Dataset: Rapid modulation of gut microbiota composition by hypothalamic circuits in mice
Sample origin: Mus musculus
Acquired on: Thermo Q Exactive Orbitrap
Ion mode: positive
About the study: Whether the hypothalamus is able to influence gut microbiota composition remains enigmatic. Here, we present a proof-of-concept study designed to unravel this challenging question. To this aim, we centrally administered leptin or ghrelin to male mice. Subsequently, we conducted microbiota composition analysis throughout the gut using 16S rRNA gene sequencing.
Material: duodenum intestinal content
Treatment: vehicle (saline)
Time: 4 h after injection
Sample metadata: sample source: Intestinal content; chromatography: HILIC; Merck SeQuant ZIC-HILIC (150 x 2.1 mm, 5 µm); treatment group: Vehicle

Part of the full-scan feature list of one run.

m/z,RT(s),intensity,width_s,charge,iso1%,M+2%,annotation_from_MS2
120.0904,603,1.0e7,16,1,5,-,
118.0808,603,1.0e7,13,-,-,-,
119.0834,603,9.9e6,13,-,-,-,
144.1018,603,7.3e6,16,1,6,-,
118.1203,603,5.9e6,13,-,-,-,
118.0519,603,5.2e6,13,-,-,-,
120.0928,603,2.7e6,13,-,-,-,
140.0680,603,2.1e6,13,-,-,-,
138.0549,606,1.9e7,13,1,8,-,C7H8NO2+
118.0906,606,1.1e7,16,-,-,-,
118.0898,606,8.0e6,16,-,-,-,
118.0919,606,5.0e6,16,-,-,-,
131.1179,606,4.9e6,16,-,-,-,N-acetylputrescine; C6H14N2O [M+H]+
119.0920,606,2.5e6,16,-,-,-,
81.0447,609,1.8e7,22,-,-,-,
116.0707,612,5.4e8,13,1,1,1,C5H10NO2+
122.0843,612,1.2e8,13,-,-,-,
117.0739,612,3.1e7,13,1,9,-,
104.0703,612,4.5e6,13,-,-,-,
95.0604,615,8.8e6,125,-,-,-,C5H7N2+
90.0913,615,5.3e6,19,-,-,-,
141.1134,615,4.5e6,9,-,-,-,
139.1190,619,8.6e6,13,-,-,-,
86.0600,619,2.9e6,13,-,-,-,C4H8NO+
86.0964,619,2.7e6,19,-,-,-,
104.0706,622,6.9e7,13,1,4,-,
87.0441,622,5.3e6,13,-,-,-,
141.1135,625,5.2e6,19,1,6,-,
262.1282,625,3.5e6,13,1,12,-,CAR 4:1;O2; C11H19NO6 [M+H]+
104.1069,625,2.7e6,16,-,-,-,C5H14NO+
175.1077,625,2.6e6,13,-,-,-,
255.0972,625,2.5e6,9,-,-,-,Nicotinamide riboside; C11H15N2O5 [M]+
64.0160,625,2.0e6,25,-,-,-,
132.1019,628,1.3e8,54,1,2,-,C6H14NO2+
139.1191,628,1.1e7,45,-,-,-,
133.1052,628,8.1e6,22,1,3,-,
124.1001,628,6.2e6,13,-,-,-,
72.0808,628,4.3e6,57,-,-,-,
162.1034,628,2.8e6,22,-,-,-,
90.0550,628,2.8e6,73,-,-,-,
267.1335,628,2.3e6,13,-,-,-,
162.1195,631,7.1e6,22,-,-,-,
162.1069,631,6.1e6,19,-,-,-,
127.1230,631,5.7e6,16,1,8,-,C7H15N2+
368.0941,631,5.5e6,13,-,-,-,
163.1097,631,4.4e6,22,-,-,-,
162.1683,631,2.1e6,16,-,-,-,
162.1125,635,1.1e9,22,1,7,-,C7H16NO3+
83.0604,635,8.6e7,35,-,-,-,
125.9378,635,2.7e7,10,-,-,-,
81.0447,635,2.3e7,44,-,-,-,
79.9896,635,1.8e7,13,-,-,-,
86.9086,635,1.2e7,10,-,-,-,
127.9352,635,1.1e7,10,-,-,-,
95.0604,635,8.4e6,51,-,-,-,C5H7N2+
90.0913,635,5.5e6,45,-,-,-,
200.0683,641,3.1e7,13,1,7,7,
62.0603,641,8.6e6,10,1,10,-,
79.9897,644,2.5e8,13,1,2,10,
122.9245,644,6.8e7,19,1,1,15,
62.0603,644,2.9e7,22,1,3,-,
206.8858,644,2.6e7,16,1,2,23,
290.8469,644,1.5e7,16,1,3,26,
374.8082,644,3.9e6,16,-,-,-,
137.0458,654,2.2e6,41,1,12,7,
126.0220,657,2.3e8,10,1,2,4,
116.0706,657,6.9e7,26,1,5,-,C5H10NO2+
166.0862,657,4.0e7,29,1,9,-,Phenylalanine; C9H11NO2 [M+H]+
150.0583,657,2.1e7,26,-,-,-,Methionine; C5H11NO2S [M+H]+
122.0844,657,1.3e7,26,-,-,-,
120.0808,657,6.7e6,29,1,7,-,
156.0721,657,3.8e6,26,-,-,-,
90.0549,657,3.3e6,13,-,-,-,
176.1134,657,3.2e6,26,-,-,-,
70.0653,657,2.0e6,22,1,3,-,
143.0485,660,5.4e7,10,-,-,-,
151.0615,660,9.1e6,16,1,4,2,
104.0706,660,8.2e6,26,-,-,-,
130.0863,660,3.5e6,29,1,7,-,C6H12NO2+
310.1758,660,2.4e6,13,1,17,-,
83.0604,663,6.9e7,22,1,5,-,
132.0656,663,8.0e6,13,-,-,-,
229.1545,663,4.3e6,16,1,11,-,
148.0968,663,2.4e6,13,-,-,-,C6H14NO3+
90.0550,670,9.6e8,9,1,4,-,
120.0655,670,9.4e7,19,1,4,1,
94.0620,670,1.3e7,13,-,-,-,
125.0760,670,1.0e7,19,-,-,-,
217.1183,670,7.1e6,10,-,-,-,C9H17N2O4+
91.0520,670,3.5e6,16,-,-,-,
102.0550,670,3.3e6,16,1,4,-,
74.0601,670,2.9e6,22,-,-,-,
213.1233,670,2.3e6,13,-,-,-,
90.0581,673,6.2e6,13,-,-,-,
90.0784,673,2.9e6,13,-,-,-,
217.1545,673,2.4e6,9,-,-,-,
132.0768,676,2.2e9,16,1,0,-,
263.1460,676,1.6e8,9,1,8,-,C8H19N6O4+
133.0800,676,9.7e7,16,1,2,-,
133.0737,676,2.3e7,13,1,5,-,
